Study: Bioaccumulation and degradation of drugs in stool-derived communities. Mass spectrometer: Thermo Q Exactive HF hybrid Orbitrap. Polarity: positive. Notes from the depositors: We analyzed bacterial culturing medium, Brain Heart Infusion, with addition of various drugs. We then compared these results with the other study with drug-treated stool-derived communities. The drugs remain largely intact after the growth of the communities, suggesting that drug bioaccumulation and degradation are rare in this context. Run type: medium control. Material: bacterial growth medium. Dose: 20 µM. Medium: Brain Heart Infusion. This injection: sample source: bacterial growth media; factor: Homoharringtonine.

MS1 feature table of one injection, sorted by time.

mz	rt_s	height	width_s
190.086	26	1.1e6	2
166.123	26	1.1e6	2
405.824	26	1.0e6	2
183.149	26	9.9e5	2
241.097	26	9.8e5	2
315.191	26	9.5e5	2
219.113	26	9.4e5	2
317.207	26	8.6e5	2
223.144	26	8.6e5	2
350.100	26	8.5e5	2
215.118	26	8.4e5	3
311.069	26	8.2e5	2
332.911	26	8.2e5	2
212.141	26	8.1e5	1
191.118	26	8.0e5	2
305.218	26	7.9e5	2
246.862	26	7.9e5	2
202.144	26	7.6e5	2
155.107	26	7.5e5	3
301.175	26	7.5e5	2
219.174	26	7.5e5	2
310.107	26	7.4e5	2
271.201	26	7.2e5	2
173.092	26	7.1e5	2
208.097	26	7.1e5	2
201.102	26	7.1e5	2
286.892	26	6.9e5	2
307.900	26	6.7e5	3
139.075	26	6.7e5	1
384.213	26	6.7e5	2
193.097	26	6.6e5	5
221.128	26	6.4e5	2
109.522	26	6.1e5	4
190.071	26	5.5e5	2
196.048	26	5.4e5	2
257.129	26	5.3e5	2
205.017	26	5.2e5	1
318.792	26	4.9e5	3
208.133	26	4.9e5	2
235.108	26	4.7e5	2
